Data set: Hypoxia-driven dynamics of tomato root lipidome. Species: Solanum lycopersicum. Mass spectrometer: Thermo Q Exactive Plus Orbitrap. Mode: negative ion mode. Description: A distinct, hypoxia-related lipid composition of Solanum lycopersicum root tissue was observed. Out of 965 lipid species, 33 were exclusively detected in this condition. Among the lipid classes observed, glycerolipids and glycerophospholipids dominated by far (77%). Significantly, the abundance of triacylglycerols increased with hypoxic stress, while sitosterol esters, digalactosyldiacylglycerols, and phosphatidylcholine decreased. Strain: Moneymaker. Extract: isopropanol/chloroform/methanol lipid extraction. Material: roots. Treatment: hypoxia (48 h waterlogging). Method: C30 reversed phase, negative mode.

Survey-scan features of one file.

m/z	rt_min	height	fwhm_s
160.9900	13.56	6.6e4	21
680.4875	13.56	5.0e4	14
112.9884	13.59	1.5e5	31
336.8557	13.59	9.1e4	19
159.0379	13.59	6.6e4	18
840.4721	13.59	6.3e4	11
261.9141	13.59	6.0e4	25
873.5498	13.59	5.5e4	11
772.5136	13.62	3.7e5	15
739.5409	13.62	2.2e5	14
781.5470	13.62	9.4e4	11
158.9087	13.62	7.3e4	10
115.9227	13.62	5.3e4	48
793.5143	13.64	3.4e5	13
786.5734	13.64	1.3e5	14
737.5470	13.64	1.3e5	10
127.0387	13.64	1.2e5	28
115.8791	13.64	8.2e4	22
193.9306	13.64	6.3e4	46
144.9586	13.64	6.2e4	22
112.9896	13.64	6.0e4	25
623.4531	13.64	5.2e4	11
709.4822	13.64	5.0e4	23
784.5138	13.67	3.0e5	13
597.1888	13.67	1.4e5	24
144.0654	13.67	1.2e5	132
193.0862	13.67	1.0e5	69
437.2058	13.67	9.6e4	22
115.9236	13.67	8.3e4	24
206.9721	13.67	7.9e4	26
407.1688	13.67	7.4e4	24
583.1364	13.67	5.3e4	15
778.5843	13.67	5.0e4	11
133.9223	13.70	4.7e5	22
118.9228	13.70	4.5e5	19
114.9327	13.70	3.9e5	22
100.9245	13.70	3.3e5	24
145.9301	13.70	2.8e5	24
130.9277	13.70	2.1e5	23
764.5235	13.70	2.0e5	10
134.9206	13.70	1.5e5	21
259.9006	13.70	1.3e5	18
160.9173	13.70	1.3e5	21
213.9102	13.70	1.3e5	21
128.9273	13.70	1.2e5	22
173.9253	13.70	1.1e5	37
199.8503	13.70	1.1e5	19
551.1987	13.70	1.0e5	24
156.8938	13.70	9.0e4	37
115.9157	13.70	8.4e4	8
159.0403	13.70	7.6e4	18
564.4633	13.70	6.9e4	10
999.6256	13.70	6.8e4	8
333.8560	13.70	6.5e4	19
115.9607	13.70	6.4e4	13
146.9379	13.70	5.1e4	22
144.9163	13.70	5.0e4	26
189.9203	13.72	4.8e5	24
142.9278	13.72	4.2e5	24
101.9323	13.72	4.2e5	22
226.9781	13.72	2.4e5	21
112.9804	13.72	1.6e5	28
131.9144	13.72	1.6e5	26
342.8550	13.72	1.6e5	22
162.8924	13.72	1.5e5	37
341.8573	13.72	1.4e5	22
224.8798	13.72	1.4e5	29
303.8985	13.72	1.1e5	19
118.9351	13.72	1.1e5	26
161.8930	13.72	8.4e4	13
160.9344	13.72	7.8e4	19
340.8595	13.72	7.2e4	22
180.9725	13.72	6.8e4	34
164.8945	13.72	6.1e4	26
206.8827	13.72	5.5e4	24
721.5028	13.72	5.4e4	18
160.9728	13.75	4.2e5	28
200.8582	13.75	3.3e5	18
643.1784	13.75	2.0e5	21
158.9682	13.75	1.2e5	22
160.8916	13.75	1.1e5	39
136.8904	13.75	1.0e5	24
101.9227	13.75	9.1e4	22
158.9689	13.75	8.9e4	11
158.9814	13.75	8.8e4	16
115.9150	13.75	8.5e4	21
101.9400	13.75	8.0e4	26
118.9314	13.75	7.8e4	22
256.9062	13.75	7.1e4	19
334.8548	13.75	7.0e4	18
330.8570	13.75	6.8e4	18
210.9159	13.75	6.4e4	21
158.8921	13.75	6.1e4	28
332.8267	13.75	5.9e4	11
157.9000	13.75	5.6e4	19
343.8526	13.75	5.0e4	25
819.5302	13.78	1.4e5	11
158.9100	13.78	8.4e4	10
774.5735	13.80	9.2e4	13
764.5455	13.83	2.4e5	13
728.5149	13.83	1.8e5	15
146.9224	13.85	3.0e5	89
113.0237	13.86	1.5e5	16
952.4910	13.90	6.6e4	15
756.5186	13.93	3.3e5	15
729.5171	13.93	5.1e4	13
951.4897	13.96	9.9e4	16
742.5380	13.97	7.1e4	4
950.4902	13.97	6.6e4	15
743.5476	13.99	5.9e4	10
792.5323	13.99	5.5e4	12
806.5718	14.00	8.0e4	13
802.4821	14.01	1.1e5	13
802.4979	14.01	7.2e4	12
106.8473	14.03	5.3e4	8
770.5348	14.05	6.5e4	12
767.5310	14.07	1.2e5	9
891.5437	14.07	1.2e5	6
113.0229	14.09	1.2e5	15
116.9195	14.11	3.7e5	9
106.8475	14.11	8.9e4	6
797.5421	14.13	1.1e5	10
753.5265	14.15	6.2e4	9
743.4867	14.17	8.3e4	10
790.5606	14.18	4.6e5	11
840.5770	14.18	5.3e4	8
116.9195	14.20	3.8e5	6
642.5199	14.20	1.9e5	14
127.0387	14.20	9.2e4	46
977.5058	14.20	6.9e4	10
582.5105	14.20	6.2e4	11
565.5095	14.22	1.4e5	11
592.5286	14.22	9.0e4	14
397.3686	14.23	2.2e5	13
529.5311	14.24	2.0e5	11
813.5481	14.24	9.0e4	16
718.4752	14.24	7.3e4	24
600.5211	14.25	1.1e5	13
217.8534	14.27	1.3e5	7
987.6261	14.29	2.1e5	14
117.9177	14.29	2.1e5	18
812.5450	14.29	1.6e5	16
102.9305	14.29	6.2e4	9
687.5214	14.29	6.1e4	6
115.9235	14.29	5.1e4	24
717.4716	14.32	1.6e5	24
580.4945	14.32	9.6e4	12
112.9895	14.32	6.4e4	25
688.5130	14.32	5.1e4	10
113.9248	14.35	3.5e5	21
114.9327	14.35	2.5e5	12
101.9323	14.35	2.4e5	25
258.9007	14.35	1.8e5	8
130.9277	14.35	1.4e5	12
697.4815	14.35	1.4e5	15
226.9780	14.35	1.2e5	9
673.4721	14.35	1.0e5	27
112.9462	14.35	1.0e5	12
786.5728	14.35	9.6e4	13
200.8581	14.35	9.3e4	8
341.8573	14.35	9.3e4	13
134.9205	14.35	8.9e4	12
158.9685	14.35	7.6e4	13
158.9675	14.35	7.0e4	9
146.9265	14.35	6.5e4	11
889.6413	14.35	6.0e4	11
128.9272	14.35	5.9e4	11
101.9400	14.35	5.8e4	12
551.1987	14.35	5.8e4	11
101.9226	14.35	5.4e4	12
159.0401	14.35	5.3e4	14
118.9314	14.35	5.2e4	12
742.5386	14.35	5.1e4	11
212.9103	14.37	4.8e5	12
121.0281	14.37	2.8e5	52
145.9300	14.37	1.7e5	12
342.8549	14.37	1.6e5	9
643.1785	14.37	1.1e5	8
796.5975	14.37	1.0e5	13
597.1885	14.37	9.7e4	9
173.9253	14.37	7.9e4	14
180.9725	14.37	7.8e4	8
113.0240	14.37	7.7e4	8
160.9173	14.37	7.2e4	13
160.8916	14.37	6.5e4	13
158.9811	14.37	6.3e4	24
437.2057	14.37	5.9e4	12
261.9141	14.37	5.5e4	13
158.9086	14.37	5.2e4	19
112.9450	14.40	1.5e5	20
807.5299	14.40	8.3e4	11
193.9307	14.40	5.2e4	47
676.4928	14.43	5.4e4	13
861.5498	14.44	1.6e5	15
112.9975	14.44	5.8e4	4
598.5052	14.47	8.3e4	12
863.4372	14.53	1.5e5	16
854.5918	14.55	1.4e5	14
781.5726	14.55	1.0e5	10
117.9349	14.57	3.8e5	15
178.6283	14.57	5.2e4	13
112.9976	14.58	6.0e4	7
134.8934	14.59	2.0e5	24
814.4335	14.60	1.7e5	11
862.4391	14.60	9.3e4	16
782.4961	14.61	6.5e4	14
136.8904	14.61	6.2e4	24
239.0594	14.62	8.8e4	12
749.5249	14.62	8.0e4	13
165.0398	14.65	1.6e5	7
313.0785	14.65	8.6e4	16
112.9976	14.65	6.9e4	5
113.9875	14.67	3.8e5	18
748.5214	14.67	2.7e5	13
113.0231	14.67	1.5e5	7
778.5602	14.70	9.0e4	9
744.5171	14.70	5.2e4	14
112.9458	14.73	9.2e4	8
819.5854	14.74	2.0e5	13
112.9802	14.74	1.2e5	19
965.5058	14.74	6.7e4	13
145.0494	14.75	3.4e5	44
702.5080	14.75	1.0e5	14
773.5339	14.77	4.1e5	14
743.5325	14.78	6.5e4	12
112.9976	14.79	7.1e4	11
117.9349	14.81	2.5e5	3
861.5497	14.83	4.0e5	12
800.5448	14.84	4.1e5	13
116.9194	14.84	3.9e5	3
248.9603	14.86	5.8e4	23
112.9450	14.88	1.3e5	9
566.4788	14.92	2.1e5	11
127.0387	14.92	9.3e4	14
811.5581	14.92	6.2e4	8
849.5497	14.95	4.7e5	8
987.6261	14.95	1.8e5	9
112.9806	14.95	1.4e5	12
113.0239	14.95	1.3e5	15
804.5758	14.95	9.4e4	12
112.9976	15.00	8.4e4	26
340.8595	15.00	6.9e4	25
708.5457	15.02	1.7e5	12
112.9874	15.02	1.4e5	100
114.9326	15.05	2.4e5	13
112.9443	15.05	1.3e5	8
786.5292	15.07	4.8e5	14
685.4814	15.07	3.5e5	24
147.9200	15.07	2.0e5	33
443.3530	15.07	8.5e4	9
146.9378	15.07	5.5e4	22
837.5735	15.10	1.6e5	10
127.0387	15.10	1.1e5	11
159.0404	15.10	6.9e4	23
183.8970	15.10	6.5e4	16
766.5392	15.13	4.6e5	11
159.9778	15.13	4.5e5	37
226.9780	15.13	2.7e5	14
341.8572	15.13	1.7e5	20
799.5576	15.13	1.4e5	11
259.9006	15.13	9.5e4	16
407.1685	15.13	7.3e4	22
332.8265	15.13	6.4e4	16
115.9405	15.13	5.1e4	22
121.0281	15.16	3.5e5	275
200.8582	15.16	2.4e5	14
437.2056	15.16	1.2e5	16
118.9351	15.16	1.1e5	16
158.9675	15.16	9.4e4	37
158.9689	15.16	7.7e4	23
145.9255	15.16	7.3e4	16
115.8787	15.16	7.2e4	14
261.9141	15.16	7.2e4	23
343.8522	15.16	7.0e4	21
256.9062	15.16	5.9e4	17
134.9264	15.16	5.4e4	16
258.9007	15.18	4.4e5	15
342.8549	15.18	2.0e5	20
112.9453	15.18	1.9e5	27
112.9800	15.18	1.8e5	32
686.4848	15.18	1.4e5	26
551.1987	15.18	1.2e5	30
134.9206	15.18	1.1e5	16
102.9305	15.18	9.2e4	23
199.8503	15.18	8.9e4	16
334.8549	15.18	8.8e4	10
336.8556	15.18	8.1e4	15
303.8984	15.18	7.9e4	16
180.9725	15.18	7.7e4	27
146.9264	15.18	7.6e4	22
158.9091	15.18	7.2e4	19
164.8944	15.18	7.0e4	31
583.1364	15.18	6.9e4	11
115.9150	15.18	6.9e4	13
695.4659	15.18	6.6e4	28
115.9236	15.18	6.5e4	39
333.8559	15.18	6.0e4	11
190.9204	15.18	5.7e4	26
330.8569	15.18	5.1e4	13
201.8584	15.18	5.0e4	15
643.1783	15.21	1.9e5	20
160.9782	15.21	1.3e5	40
160.9173	15.21	1.2e5	23
101.9400	15.21	9.4e4	22
127.0387	15.21	8.8e4	12
128.9272	15.21	7.7e4	20
160.9344	15.21	7.0e4	18
160.9900	15.21	5.5e4	21
176.9123	15.21	5.0e4	17
726.4985	15.24	6.3e4	12
680.5081	15.24	5.2e4	13
146.9224	15.29	2.5e5	17
612.5212	15.29	6.7e4	13
878.4549	15.29	6.6e4	15
519.4053	15.29	6.1e4	10
812.5802	15.29	5.1e4	13
773.5337	15.37	1.6e5	15
877.4528	15.37	1.2e5	14
876.4545	15.37	5.5e4	14
828.4486	15.37	5.3e4	7
770.5339	15.39	1.2e5	12
778.5605	15.39	1.2e5	14
567.3820	15.41	3.3e5	10
702.5083	15.41	1.4e5	23
134.8934	15.44	3.0e5	33
147.9200	15.44	1.8e5	46
951.5128	15.44	1.5e5	11
213.9101	15.44	1.2e5	31
136.8904	15.44	1.1e5	27
736.4918	15.44	1.0e5	12
157.8999	15.44	6.3e4	33
115.9593	15.44	6.0e4	36
766.5394	15.46	1.1e5	11
582.5100	15.46	9.3e4	12
259.9007	15.46	9.2e4	8
937.6116	15.46	8.1e4	8
158.8921	15.46	6.6e4	34
334.8549	15.46	5.1e4	9
761.5338	15.49	3.8e5	12
145.0494	15.49	3.4e5	59
112.9448	15.49	1.6e5	11
181.0861	15.49	6.8e4	161
210.9159	15.49	6.2e4	15
290.8657	15.49	5.6e4	12
127.0387	15.52	1.0e5	28
158.9823	15.52	5.1e4	8
411.3844	15.54	4.3e5	12
842.5916	15.60	2.1e5	13
113.0238	15.60	1.3e5	13
523.3556	15.60	1.1e5	11
112.9976	15.64	6.7e4	17
601.3432	15.69	3.7e5	11
788.5460	15.69	1.0e5	13
787.5504	15.69	6.2e4	11
863.5653	15.69	5.8e4	15
963.6261	15.71	3.8e5	11
112.9803	15.71	1.7e5	44
715.3364	15.71	6.2e4	13
825.5735	15.73	3.0e5	10
587.4681	15.76	2.4e5	13
597.1886	15.79	2.4e5	34
180.9725	15.81	1.2e5	47
979.5210	15.84	5.5e4	8
800.5442	15.84	5.1e4	11
146.9224	15.87	3.2e5	34
547.3615	15.87	2.6e5	17
551.1986	15.87	2.6e5	27
487.3792	15.87	5.5e4	9
127.0387	15.89	9.7e4	33
343.8521	15.89	8.1e4	33
521.4365	15.89	5.2e4	25
989.6416	15.94	1.7e5	13
148.9177	15.94	1.5e5	274
112.9442	15.94	1.4e5	22
598.1911	15.94	8.8e4	38
812.5449	15.97	4.0e5	13
690.5081	15.97	1.3e5	11
644.1804	15.97	8.9e4	19
220.8770	16.00	2.5e5	33
749.5338	16.00	2.4e5	13
112.9802	16.00	1.8e5	32
213.9102	16.00	1.5e5	16
206.9721	16.00	1.1e5	51
113.0242	16.00	9.9e4	13
142.9278	16.02	4.1e5	19
226.9780	16.02	3.6e5	18
145.9300	16.02	3.0e5	19
162.8923	16.02	2.2e5	29
112.9458	16.02	1.9e5	10
221.8783	16.02	1.8e5	30
160.9173	16.02	1.5e5	18
160.8916	16.02	1.4e5	33
332.8265	16.02	1.4e5	18
156.8938	16.02	1.3e5	32
206.8826	16.02	1.1e5	30
333.8559	16.02	9.6e4	13
210.9158	16.02	9.3e4	16
136.8903	16.02	8.7e4	13
115.9150	16.02	8.2e4	15
334.8544	16.02	8.1e4	16
